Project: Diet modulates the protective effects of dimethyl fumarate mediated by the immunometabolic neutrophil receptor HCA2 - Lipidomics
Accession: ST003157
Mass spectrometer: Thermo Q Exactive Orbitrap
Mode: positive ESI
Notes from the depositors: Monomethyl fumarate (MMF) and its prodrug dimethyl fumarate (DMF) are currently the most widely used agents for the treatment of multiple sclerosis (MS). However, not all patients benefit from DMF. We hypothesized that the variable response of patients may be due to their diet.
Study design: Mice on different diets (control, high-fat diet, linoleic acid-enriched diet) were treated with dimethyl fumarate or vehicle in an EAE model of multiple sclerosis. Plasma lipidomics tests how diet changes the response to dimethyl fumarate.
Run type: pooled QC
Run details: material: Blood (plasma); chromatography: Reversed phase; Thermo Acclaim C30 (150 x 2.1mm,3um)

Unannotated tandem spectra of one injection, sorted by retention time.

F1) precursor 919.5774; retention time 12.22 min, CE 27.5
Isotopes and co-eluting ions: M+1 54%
86.0967:278, 91.9515:1000, 146.9822:617, 336.7398:202, 651.5338:507, 775.5220:349, 834.5955:257, 895.4228:213, 917.8268:210

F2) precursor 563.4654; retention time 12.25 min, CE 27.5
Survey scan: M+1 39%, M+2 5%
91.9488:606, 91.9544:638, 137.8436:301, 152.0875:310, 198.1229:307, 321.7331:341, 339.0652:349, 342.1560:349, 563.4686:1000

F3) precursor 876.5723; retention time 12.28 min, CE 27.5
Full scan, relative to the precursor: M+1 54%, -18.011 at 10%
79.0522:110, 86.0967:398, 91.9484:251, 91.9543:268, 146.9822:1000, 203.8822:117, 254.9531:109, 286.7994:117, 603.5364:233, 625.5182:839, 749.5098:313, 808.5811:288

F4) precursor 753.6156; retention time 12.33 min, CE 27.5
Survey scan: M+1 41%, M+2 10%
91.9495:85, 184.0740:1000

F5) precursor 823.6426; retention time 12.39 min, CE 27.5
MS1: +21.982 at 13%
86.0968:76, 91.9496:46, 91.9552:39, 146.9824:190, 184.0740:1000, 185.0778:124, 640.5383:90, 764.5286:30

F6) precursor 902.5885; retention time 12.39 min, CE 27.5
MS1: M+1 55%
86.0968:345, 88.0190:97, 91.9489:214, 91.9545:194, 146.9820:750, 369.4280:118, 574.0140:104, 629.5541:149, 651.5364:1000, 775.5187:403, 795.5783:114, 834.6093:108

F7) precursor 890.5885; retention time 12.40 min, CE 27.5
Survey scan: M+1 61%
78.9100:110, 83.9193:122, 84.9927:129, 86.0968:295, 91.9517:550, 146.9819:1000, 184.0743:280, 190.9618:132, 402.3498:140, 445.1860:132, 617.5469:248, 639.5364:743, 763.5163:306, 822.5606:367

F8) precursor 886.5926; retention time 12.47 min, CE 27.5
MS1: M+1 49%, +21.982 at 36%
86.0965:408, 91.9486:574, 91.9545:385, 146.9823:454, 226.9853:251, 473.3763:233, 635.5345:398, 703.5765:266, 759.5252:1000

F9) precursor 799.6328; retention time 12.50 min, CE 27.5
86.0967:61, 91.9486:76, 91.9546:65, 95.0834:37, 101.0337:34, 168.0719:31, 184.0741:1000, 185.0780:224, 186.0778:161, 489.7210:36, 641.3353:34, 679.8962:38

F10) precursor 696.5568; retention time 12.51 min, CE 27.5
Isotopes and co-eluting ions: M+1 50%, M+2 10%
64.0343:115, 91.9512:635, 107.0495:347, 149.0602:1000, 163.1121:187, 205.1224:765, 254.9808:137, 353.1750:219

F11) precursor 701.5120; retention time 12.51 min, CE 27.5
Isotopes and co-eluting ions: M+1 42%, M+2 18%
74.9145:143, 91.9529:449, 125.1146:135, 311.2604:147, 524.3495:166, 632.9140:175, 701.5172:1000

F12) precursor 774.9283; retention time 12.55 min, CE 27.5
91.9510:139, 92.9242:35, 120.9668:55, 132.9878:38, 164.0087:75, 184.0741:1000, 217.9473:38, 352.0607:259, 435.4355:39, 633.5208:38

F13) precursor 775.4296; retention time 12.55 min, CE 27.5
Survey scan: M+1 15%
66.0155:67, 71.1001:68, 91.9519:265, 105.9101:74, 111.1484:73, 113.9827:73, 132.9881:112, 138.9168:66, 146.9825:245, 164.0102:85, 184.0741:1000, 185.0778:131, 352.0640:537, 454.3505:86

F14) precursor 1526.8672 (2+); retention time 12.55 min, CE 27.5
270.5772:52, 332.1440:55, 350.2428:58, 352.0631:167, 514.3626:63, 770.0669:66, 994.7324:90, 1197.8060:1000, 1497.5463:81, 1508.8490:195, 1526.8833:475

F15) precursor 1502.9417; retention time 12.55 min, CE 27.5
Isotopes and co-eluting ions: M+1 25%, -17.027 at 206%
138.0559:410, 144.0662:292, 186.0771:480, 204.0871:1000, 205.0912:432, 264.2683:436, 265.2727:395, 341.7461:224, 711.1416:252

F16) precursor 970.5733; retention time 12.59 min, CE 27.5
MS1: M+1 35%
86.0967:329, 91.9532:297, 146.9825:474, 341.3066:120, 589.0129:92, 651.5351:1000, 775.5266:347, 819.5319:119, 834.5931:239

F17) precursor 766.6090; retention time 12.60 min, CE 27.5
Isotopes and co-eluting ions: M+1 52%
91.9521:91, 184.0741:1000

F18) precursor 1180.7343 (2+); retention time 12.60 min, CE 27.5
184.0737:241, 189.6665:165, 212.6594:161, 341.1540:172, 562.4473:213, 570.4304:222, 651.5353:1000, 658.5289:219, 775.5265:440, 834.5981:536, 835.6061:302, 923.5593:281, 1197.7986:781, 1198.8014:615, 1526.8411:395

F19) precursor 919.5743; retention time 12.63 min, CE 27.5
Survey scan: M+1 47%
86.0969:206, 91.9501:645, 146.9826:430, 301.7846:176, 335.8764:162, 497.1266:171, 519.3564:151, 601.7499:164, 651.5317:1000, 702.8003:191, 775.5255:484, 834.6044:217

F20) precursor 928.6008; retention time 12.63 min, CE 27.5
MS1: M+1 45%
86.0970:389, 91.9515:716, 118.1310:142, 132.0330:129, 146.9825:758, 624.2590:125, 644.1475:140, 655.5710:252, 677.5517:1000, 710.4448:144, 801.5405:279, 860.6104:267

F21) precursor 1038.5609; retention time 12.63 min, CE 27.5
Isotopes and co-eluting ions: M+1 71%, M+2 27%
86.0968:200, 91.9492:138, 146.9822:406, 512.2669:138, 651.5327:1000, 775.5201:562, 834.5903:467, 922.2297:170

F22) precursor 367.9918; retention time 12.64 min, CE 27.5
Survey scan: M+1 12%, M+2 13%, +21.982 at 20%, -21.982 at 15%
60.0212:186, 83.8707:210, 91.9498:1000, 117.1081:219, 147.1377:241

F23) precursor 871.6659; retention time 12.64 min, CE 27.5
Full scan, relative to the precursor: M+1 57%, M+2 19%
73.0319:145, 91.9500:1000, 142.9001:231, 184.0739:683, 246.8201:173

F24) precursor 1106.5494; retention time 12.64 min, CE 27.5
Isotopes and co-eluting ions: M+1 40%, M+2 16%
78.1105:173, 91.9525:424, 96.0640:166, 146.9823:273, 284.7086:175, 368.7383:184, 651.5349:1000, 775.5278:479, 834.6000:426, 1026.4353:184

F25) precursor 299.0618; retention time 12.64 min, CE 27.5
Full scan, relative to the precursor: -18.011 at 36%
91.9504:490, 112.1003:378, 260.8627:334, 299.0626:1000

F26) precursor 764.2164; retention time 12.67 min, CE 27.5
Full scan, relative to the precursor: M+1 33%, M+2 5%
91.0577:115, 91.9510:298, 167.0562:95, 184.0739:1000, 185.0777:186, 209.9700:48, 227.0423:53, 240.0959:55, 241.0926:55, 300.0634:55, 301.0614:176, 303.0605:73, 322.9328:48, 361.0293:85, 362.0280:56, 363.0269:86, 417.0328:51, 516.9347:57

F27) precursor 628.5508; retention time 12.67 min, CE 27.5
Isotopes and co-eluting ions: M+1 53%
55.9650:464, 91.9498:1000, 111.6347:516, 117.8738:494, 310.5164:547

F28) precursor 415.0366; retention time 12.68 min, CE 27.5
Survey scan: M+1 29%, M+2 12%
50.5071:238, 51.6473:286, 54.8371:320, 62.2199:272, 65.3580:278, 84.1583:352, 91.0577:557, 91.9538:1000, 128.5338:292, 137.3289:305, 260.6587:340, 357.2209:338

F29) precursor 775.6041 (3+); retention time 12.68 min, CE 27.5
164.0105:102, 184.0740:1000, 185.0770:189, 248.5660:108, 260.4781:109, 265.6830:109, 352.0644:352, 387.0366:120, 482.1345:127, 592.5311:181, 651.5383:421, 1197.8008:206, 1198.7939:584, 1424.4995:166, 1721.8376:216

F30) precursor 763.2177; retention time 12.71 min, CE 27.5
86.0965:37, 184.0740:1000, 185.0777:65, 301.0605:35

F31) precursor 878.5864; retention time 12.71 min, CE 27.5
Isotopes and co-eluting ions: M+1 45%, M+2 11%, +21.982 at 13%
86.0967:370, 91.9512:988, 146.9818:1000, 181.8187:166, 319.9065:208, 442.0135:259, 627.5301:835, 751.5168:315, 810.6024:268, 872.0917:249

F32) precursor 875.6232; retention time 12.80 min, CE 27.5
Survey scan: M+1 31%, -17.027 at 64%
91.9478:387, 91.9540:563, 170.0850:189, 207.7824:180, 304.6790:182, 322.3673:178, 369.4331:177, 410.7242:197, 422.8456:204, 542.5125:192, 624.5710:1000, 748.5608:483

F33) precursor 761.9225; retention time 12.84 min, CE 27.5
184.0740:1000, 185.0775:89, 186.0798:37, 352.0640:36

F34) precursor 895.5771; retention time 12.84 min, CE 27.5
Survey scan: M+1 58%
77.0558:288, 78.0076:271, 86.0970:544, 91.9537:835, 144.9392:286, 146.9825:968, 399.4735:331, 561.5501:372, 627.5332:1000, 751.5227:521, 810.5944:550, 892.2060:371

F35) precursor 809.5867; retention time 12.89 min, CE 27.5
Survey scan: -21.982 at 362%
57.0798:84, 86.0971:307, 87.1005:108, 91.9496:413, 120.0571:130, 146.9823:1000, 184.0738:683, 198.2527:110, 201.0011:139, 452.6501:116, 462.1183:129, 604.5351:146, 617.9872:134, 626.5147:267, 779.3156:124, 803.8122:121

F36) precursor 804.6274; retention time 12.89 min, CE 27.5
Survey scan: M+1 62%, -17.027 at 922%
62.0148:40, 91.9488:136, 91.9550:87, 146.9830:78, 148.0842:41, 165.1131:44, 179.1343:44, 184.0739:1000, 283.2862:47, 292.7131:43, 350.1013:46, 520.8538:47, 621.4819:47, 644.6763:42

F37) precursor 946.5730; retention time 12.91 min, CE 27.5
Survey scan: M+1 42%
68.9259:40, 86.0968:272, 91.9487:114, 91.9549:77, 146.9823:1000, 188.0065:46, 255.8678:49, 393.3188:43, 605.5527:271, 627.5351:650, 751.5301:416, 751.6553:73, 810.5968:326

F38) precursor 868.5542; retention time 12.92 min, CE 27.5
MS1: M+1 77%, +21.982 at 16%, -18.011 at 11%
86.0967:269, 91.9494:233, 103.0966:78, 142.1579:95, 146.9823:1000, 157.1377:74, 163.9251:71, 401.1892:83, 605.5499:221, 627.5336:588, 751.5220:278, 810.5975:345

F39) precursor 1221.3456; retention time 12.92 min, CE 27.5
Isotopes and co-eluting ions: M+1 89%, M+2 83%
91.9514:1000, 146.9830:364, 285.0103:517, 299.0614:227, 345.0945:290, 355.0727:864, 359.0307:777, 904.5997:287, 935.9914:262, 939.6125:250, 1130.8850:270

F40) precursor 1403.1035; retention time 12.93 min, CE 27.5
146.9828:1000, 210.9893:159, 239.2328:199, 426.0034:195, 605.5515:245, 627.5316:581, 635.4879:177, 751.5199:499, 759.9085:197, 779.3708:205, 810.5985:560
